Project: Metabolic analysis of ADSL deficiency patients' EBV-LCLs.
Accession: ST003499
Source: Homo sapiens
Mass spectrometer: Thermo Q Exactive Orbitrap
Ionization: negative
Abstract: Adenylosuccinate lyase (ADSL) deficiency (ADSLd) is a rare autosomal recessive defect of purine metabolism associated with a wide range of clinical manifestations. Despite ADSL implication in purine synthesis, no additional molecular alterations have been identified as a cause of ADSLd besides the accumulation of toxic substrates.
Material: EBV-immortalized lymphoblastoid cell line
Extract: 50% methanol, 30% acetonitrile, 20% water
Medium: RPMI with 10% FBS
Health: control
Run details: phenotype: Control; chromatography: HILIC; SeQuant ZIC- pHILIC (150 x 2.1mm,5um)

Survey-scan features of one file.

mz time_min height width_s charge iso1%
310.115 9.51 5.9e6 11 1 12
91.022 9.51 1.8e6 7 - -
138.020 9.51 8.6e5 10 1 9
179.056 9.53 1.1e6 20 1 6
88.040 9.59 5.4e6 16 - -
91.022 9.63 1.7e6 5 - -
91.022 9.72 1.7e6 8 - -
130.062 9.72 1.3e6 11 1 4
169.098 9.72 1.2e6 178 - -
94.981 9.74 1.0e7 25 - -
154.062 9.76 8.6e6 23 1 7
318.096 9.78 3.8e6 15 1 11
171.006 9.78 2.2e6 15 1 3
572.081 9.82 9.8e5 13 1 18
88.040 9.86 1.8e6 6 - -
102.056 9.86 1.3e6 46 - -
84.009 9.86 9.2e5 39 - -
93.035 9.89 3.5e6 19 - -
100.986 9.89 2.2e6 48 - -
108.013 9.91 1.7e6 10 - -
138.020 9.91 9.1e5 23 - -
94.981 9.93 1.0e7 9 - -
172.958 9.93 4.0e6 29 - -
87.045 9.93 1.3e6 10 - -
194.906 9.97 2.1e6 5 - -
116.929 9.97 1.5e6 5 - -
87.045 10.05 1.3e6 8 - -
93.035 10.08 3.7e6 13 - -
319.027 10.08 1.4e6 13 1 9
168.043 10.08 1.0e6 14 1 4
145.062 10.12 1.7e8 6 - -
146.059 10.12 1.2e6 5 - -
102.056 10.14 1.3e6 14 - -
96.970 10.14 9.2e5 36 - -
145.055 10.16 1.7e6 8 - -
91.022 10.18 1.9e6 28 - -
89.024 10.18 1.7e6 9 - -
145.067 10.18 1.6e6 13 - -
385.147 10.18 8.6e5 12 1 14
113.036 10.20 2.1e6 6 - -
481.165 10.20 1.4e6 13 1 18
123.902 10.20 1.3e6 6 - -
125.036 10.20 8.8e5 9 - -
145.062 10.22 2.8e8 11 1 0
146.065 10.22 1.6e7 14 1 2
127.051 10.22 9.9e6 13 1 6
313.113 10.22 8.2e6 14 1 10
167.044 10.22 6.5e6 16 1 5
128.035 10.22 5.7e6 16 1 8
291.131 10.22 4.6e6 11 1 12
146.059 10.22 2.1e6 10 1 4
121.030 10.22 1.1e6 6 - -
115.077 10.24 1.8e6 5 - -
87.045 10.24 1.4e6 13 - -
138.020 10.24 9.7e5 277 - -
101.061 10.28 2.4e6 8 - -
84.009 10.28 1.1e6 30 - -
113.036 10.30 3.8e6 10 1 4
277.115 10.30 1.2e6 13 1 12
131.046 10.33 4.3e7 14 1 5
115.077 10.33 2.0e6 25 - -
153.028 10.33 1.0e6 14 - -
93.035 10.35 3.8e6 26 - -
299.098 10.35 2.6e6 14 1 9
114.020 10.35 2.1e6 15 1 4
154.062 10.35 1.2e6 13 - -
87.045 10.37 1.5e6 33 - -
96.970 10.39 9.3e5 11 - -
166.054 10.41 3.0e6 24 - -
88.040 10.41 8.8e5 28 - -
94.981 10.47 9.9e6 30 - -
172.958 10.47 2.8e6 10 - -
91.022 10.52 1.8e6 14 - -
346.056 10.56 2.2e7 11 1 10
96.970 10.56 8.8e5 13 - -
161.046 10.58 5.2e6 11 1 7
74.025 10.58 1.7e6 5 - -
218.067 10.60 1.5e7 9 1 8
121.030 10.60 1.0e6 15 - -
613.161 10.64 9.5e5 9 1 23
306.077 10.66 1.3e8 12 1 10
104.035 10.66 4.0e6 16 1 4
74.025 10.66 2.8e6 9 - -
152.535 10.66 2.6e6 11 2 10
328.059 10.66 2.2e6 14 1 10
272.089 10.66 1.0e6 11 1 7
146.039 10.68 1.8e6 9 - -
146.063 10.68 8.8e5 6 - -
146.052 10.70 2.7e6 11 - -
101.061 10.70 2.5e6 87 - -
110.985 10.70 1.6e6 14 - -
84.009 10.70 1.1e6 21 - -
146.046 10.74 3.9e8 12 1 6
128.035 10.74 2.3e7 12 1 6
102.056 10.74 2.1e7 14 1 5
168.028 10.74 7.0e6 15 1 5
315.081 10.74 5.5e6 11 1 10
147.043 10.74 1.5e6 12 - -
175.025 10.74 1.1e6 12 - -
293.099 10.74 8.9e5 12 1 16
188.056 10.76 5.5e6 12 1 8
662.103 10.76 3.9e6 14 1 25
115.077 10.76 1.8e6 5 - -
540.054 10.76 1.3e6 12 1 27
231.062 10.81 9.1e5 10 - -
93.035 10.83 3.8e6 36 - -
91.022 10.83 1.9e6 19 - -
337.063 10.83 1.1e6 11 1 13
204.051 10.85 1.6e6 9 1 8
121.041 10.85 1.1e6 18 - -
261.073 10.85 1.0e6 8 1 8
96.970 10.85 8.7e5 10 - -
214.049 10.87 5.4e6 11 1 6
166.054 10.89 2.2e6 83 - -
194.906 10.91 1.3e6 9 - -
94.981 10.93 1.0e7 19 - -
100.986 10.93 2.2e6 21 - -
115.077 10.93 2.0e6 110 - -
172.958 10.93 1.7e6 8 - -
114.056 10.95 1.4e6 52 - -
143.108 10.95 1.2e6 41 - -
165.019 10.97 1.2e6 138 1 10
147.030 11.00 1.0e6 5 - -
88.040 11.04 3.1e6 9 1 4
154.012 11.04 2.7e6 11 1 5
287.050 11.04 2.0e6 10 1 11
87.045 11.04 1.4e6 11 - -
191.020 11.04 8.9e5 10 1 10
132.030 11.06 1.2e8 14 1 5
115.004 11.06 1.5e6 13 - -
84.009 11.06 1.2e6 10 - -
174.041 11.08 1.6e7 10 1 6
88.040 11.08 2.8e6 16 1 4
89.024 11.08 1.7e6 5 - -
157.123 11.08 1.3e6 225 - -
114.020 11.08 1.1e6 13 1 7
315.097 11.08 1.0e6 9 1 12
123.902 11.08 1.0e6 40 - -
154.027 11.10 1.5e6 14 1 4
78.959 11.10 1.2e6 5 - -
147.030 11.12 1.4e6 7 - -
244.059 11.14 2.5e7 13 1 6
96.970 11.14 1.4e7 14 - -
182.059 11.14 1.1e7 13 1 5
152.012 11.14 1.7e6 13 - -
89.025 11.14 1.7e6 30 - -
122.985 11.14 1.6e6 13 1 3
228.064 11.14 1.5e6 13 1 6
168.043 11.14 9.3e5 14 - -
147.030 11.18 1.4e6 13 - -
143.108 11.25 1.1e6 23 - -
169.098 11.27 1.4e6 30 1 10
87.045 11.29 1.3e6 14 1 7
341.109 11.33 2.2e6 11 1 12
300.049 11.33 1.0e6 11 1 9
94.981 11.35 1.2e7 31 - -
166.015 11.37 3.3e6 10 1 8
122.025 11.37 1.5e6 9 1 6
84.009 11.41 1.1e6 20 1 4
171.006 11.41 1.0e6 10 - -
274.105 11.46 1.1e6 9 1 13
172.958 11.48 4.6e6 20 - -
117.019 11.50 1.3e7 10 1 4
147.030 11.56 1.2e7 11 1 6
323.029 11.56 2.9e6 13 1 10
129.019 11.56 1.5e6 11 1 6
143.108 11.58 1.2e6 11 - -
91.022 11.60 1.8e6 25 - -
84.009 11.60 1.2e6 24 - -
359.120 11.62 2.2e6 10 1 14
87.045 11.62 1.2e6 11 - -
179.056 11.64 3.9e7 14 1 6
102.056 11.64 1.3e6 57 - -
161.046 11.64 1.1e6 16 1 7
215.033 11.64 1.0e6 13 1 7
84.009 11.67 1.0e6 5 - -
168.991 11.67 9.2e5 10 - -
145.014 11.69 2.0e7 9 1 6
101.024 11.69 5.9e6 9 1 4
89.025 11.69 1.6e6 23 - -
606.075 11.71 2.9e7 10 1 19
302.534 11.71 3.8e6 10 1 6
628.057 11.71 2.7e6 10 1 18
210.029 11.71 1.9e6 9 1 4
114.056 11.71 1.0e6 22 - -
90.971 11.71 8.9e5 21 - -
87.045 11.81 1.3e6 19 - -
94.981 11.85 1.1e7 21 - -
172.958 11.88 4.5e6 13 - -
194.906 11.90 4.1e6 6 - -
100.986 11.90 3.4e6 59 - -
347.040 11.90 2.7e6 10 1 12
116.929 11.90 2.3e6 8 - -
90.971 11.90 1.2e6 6 - -
143.108 11.92 1.1e6 47 - -
91.022 11.94 1.8e6 19 - -
140.012 11.96 7.9e6 11 1 2
333.060 11.96 2.8e6 8 1 11
90.971 11.96 9.6e5 13 - -
191.020 12.00 1.8e6 5 - -
84.009 12.00 1.2e6 40 - -
78.959 12.02 4.8e6 5 - -
196.895 12.02 4.0e6 6 - -
96.960 12.02 1.8e6 5 - -
237.989 12.05 9.8e5 11 - -
426.023 12.09 1.1e7 16 1 12
93.035 12.09 3.8e6 48 - -
322.045 12.09 9.1e5 10 1 6
89.024 12.11 2.3e6 10 - -
96.960 12.11 1.7e6 8 - -
133.014 12.13 1.9e8 11 1 4
115.004 12.13 1.4e7 11 1 5
78.959 12.13 1.2e7 6 - -
230.991 12.13 2.2e6 14 1 3
91.022 12.13 1.8e6 16 - -
524.000 12.13 1.3e6 15 1 16
96.979 12.13 9.6e5 5 - -
488.878 12.15 9.4e5 29 - -
96.970 12.17 1.8e8 9 - -
390.901 12.17 3.0e6 34 - -
512.823 12.17 1.9e6 28 1 5
414.846 12.17 1.6e6 24 1 9
118.952 12.17 1.3e6 24 - -
292.924 12.19 2.0e7 34 1 1
78.959 12.19 1.3e7 8 - -
196.951 12.19 1.5e6 25 - -
89.024 12.21 1.9e6 5 - -
96.960 12.21 1.5e6 18 - -
259.022 12.21 1.0e6 11 - -
194.946 12.23 8.0e7 28 - -
176.936 12.23 3.4e7 27 - -
216.928 12.23 4.9e6 34 - -
314.906 12.23 2.8e6 28 - -
412.883 12.23 2.2e6 33 - -
198.918 12.23 9.1e5 29 - -
134.018 12.26 2.6e6 6 - -
96.970 12.28 1.7e8 5 1 0
128.035 12.28 2.0e6 23 - -
89.024 12.28 1.8e6 9 - -
152.986 12.28 1.1e6 10 - -
158.925 12.28 9.0e5 28 - -
445.054 12.30 2.2e6 10 1 15
96.970 12.32 1.9e8 10 1 0
78.959 12.32 1.3e7 9 - -
254.913 12.32 5.7e6 23 - -
101.061 12.32 2.3e6 8 - -
334.880 12.32 2.2e6 24 - -
236.903 12.32 1.0e6 18 - -
174.947 12.36 7.6e6 38 - -
87.045 12.36 1.3e6 14 - -
136.962 12.36 1.0e6 52 - -
96.970 12.38 1.7e8 11 - -
168.991 12.40 4.5e6 10 1 3
266.968 12.40 1.5e6 11 - -
96.980 12.42 9.5e5 8 - -
101.061 12.44 2.4e6 10 - -
565.049 12.51 1.6e7 10 1 17
89.025 12.51 1.7e6 11 - -
282.021 12.51 1.1e6 10 1 7
87.045 12.53 1.3e6 8 - -
118.952 12.53 1.2e6 26 - -
121.030 12.55 8.5e5 6 - -
96.970 12.57 1.0e8 14 - -
101.061 12.59 2.5e6 337 - -
100.986 12.59 1.9e6 34 - -
91.022 12.59 1.9e6 9 - -
143.108 12.59 1.3e6 9 - -
93.035 12.61 3.5e6 65 - -
362.051 12.65 1.2e6 11 1 12
91.022 12.68 1.9e6 23 - -
87.045 12.70 1.3e6 15 - -
84.009 12.70 1.2e6 8 - -
100.986 12.74 2.2e6 9 - -
168.981 12.76 4.0e6 10 1 3
194.937 12.76 1.7e6 47 - -
84.009 12.76 1.4e6 31 - -
96.970 12.78 5.6e7 11 - -
89.025 12.78 1.6e6 122 - -
259.023 12.80 1.1e6 10 1 7
96.961 12.82 5.1e6 18 - -
402.996 12.84 3.9e6 15 1 11
143.108 12.84 1.1e6 24 - -
200.986 12.86 2.6e6 43 1 9
184.986 12.93 2.8e6 23 1 4
102.056 12.97 9.1e5 42 - -
196.895 12.99 1.5e7 24 - -
78.959 12.99 3.2e6 10 - -
197.895 12.99 1.6e6 5 1 13
116.929 12.99 1.2e6 5 - -
505.989 13.07 7.4e6 20 1 12
94.981 13.07 5.4e6 58 - -
138.971 13.07 1.5e6 10 - -
96.960 13.18 4.4e6 5 - -
96.970 13.24 2.0e7 20 - -
96.960 13.24 6.2e6 6 - -
87.045 13.26 1.3e6 28 1 6
173.009 13.28 1.4e7 8 1 6
129.019 13.28 5.5e6 8 1 6
91.022 13.28 1.8e6 41 1 3
111.009 13.28 1.3e6 11 1 6
85.030 13.28 1.2e6 9 1 5
166.975 13.28 9.5e5 9 - -
116.929 13.37 2.5e6 5 - -
78.959 13.37 1.4e6 14 - -
87.045 13.43 1.1e6 8 - -
96.970 13.49 1.3e7 43 - -
87.045 13.54 1.2e6 28 - -
143.108 13.54 1.1e6 282 - -
94.981 13.60 5.8e6 19 - -
111.009 13.60 1.2e6 23 1 8
78.959 13.60 9.1e5 8 - -
191.020 13.68 2.7e7 25 1 7
93.035 13.70 3.2e6 38 - -
94.981 13.75 5.7e6 9 - -
84.009 13.79 1.2e6 36 - -
482.962 13.81 1.7e6 22 1 12
94.981 13.83 5.8e6 8 - -
84.009 13.90 1.1e6 17 - -
94.981 14.07 6.0e6 22 1 1
96.970 14.15 6.8e6 18 - -
91.022 14.17 1.7e6 46 - -
94.981 14.39 6.2e6 12 - -
93.035 14.39 2.8e6 8 - -
116.929 14.41 5.8e6 5 - -
96.970 14.47 5.7e6 27 - -
100.986 14.52 3.0e6 109 - -
84.009 14.52 1.1e6 30 - -
172.958 14.56 1.4e6 45 - -
94.981 14.60 5.9e6 6 - -
87.045 14.64 1.1e6 12 - -
84.009 14.67 1.0e6 19 - -
121.030 14.79 8.5e5 29 - -
93.035 14.84 3.1e6 78 - -
91.022 14.84 1.7e6 10 - -
320.063 14.84 8.5e5 9 1 11
87.045 14.86 1.2e6 20 - -
194.906 14.94 1.2e7 5 - -
116.929 14.94 1.0e7 5 - -
195.906 14.94 2.0e6 5 1 7
117.929 14.94 1.2e6 5 - -
123.947 14.94 9.9e5 5 - -
272.884 14.94 9.6e5 20 - -
84.009 14.96 1.0e6 8 - -
94.981 14.98 6.0e6 6 - -
91.022 15.07 1.7e6 33 - -
157.123 15.07 1.1e6 362 - -
172.958 15.16 1.4e6 55 - -
84.009 15.37 1.1e6 22 - -
94.981 15.41 6.0e6 23 - -
116.929 15.50 3.4e6 9 - -
87.045 15.61 1.1e6 32 - -
84.009 15.63 9.1e5 13 - -
87.045 15.71 1.2e6 10 - -
91.022 15.73 1.7e6 19 - -
94.981 15.75 6.2e6 8 - -
173.104 15.80 6.1e6 14 1 7
172.958 15.84 1.5e6 117 - -
91.022 15.92 1.6e6 13 - -
93.035 15.96 3.0e6 33 - -
87.045 15.99 1.1e6 18 - -
94.981 16.13 6.0e6 10 - -
87.045 16.18 1.1e6 5 - -
84.009 16.18 9.4e5 31 - -
194.906 16.22 6.8e6 6 - -
116.929 16.22 6.2e6 5 - -
91.022 16.22 1.7e6 13 - -
87.045 16.26 1.1e6 5 - -
94.981 16.28 5.9e6 15 - -
87.045 16.54 1.1e6 12 - -
84.009 16.58 8.9e5 6 - -
91.022 16.60 1.7e6 27 - -
84.009 16.66 9.3e5 18 - -
87.045 16.83 1.1e6 33 - -
116.929 16.92 2.1e6 66 - -
91.022 17.00 1.7e6 33 - -
84.009 17.28 9.0e5 6 - -
94.981 17.30 5.6e6 29 - -
87.045 17.30 1.1e6 9 - -
91.022 17.41 1.6e6 13 - -
90.971 17.43 1.9e6 297 - -
87.045 17.43 1.1e6 9 - -
91.022 17.51 1.6e6 14 - -
100.986 17.53 5.0e6 178 - -
84.009 17.53 8.6e5 24 - -
94.981 17.62 5.2e6 24 - -
100.986 17.79 1.4e7 11 - -
91.022 17.81 1.7e6 9 - -
156.943 17.87 9.7e5 35 - -
93.035 17.91 3.0e6 97 - -
96.988 17.91 1.1e6 5 - -
96.970 17.94 1.2e6 8 - -
90.971 17.96 9.4e5 10 - -
115.077 18.00 1.4e6 20 - -
89.024 18.00 1.2e6 26 - -
80.012 18.02 6.4e6 11 - -
96.988 18.02 2.5e6 6 - -
378.886 18.06 2.1e6 14 1 3
84.991 18.06 1.1e6 23 - -
100.986 18.08 6.5e7 6 - -
400.868 18.08 2.7e7 14 1 5
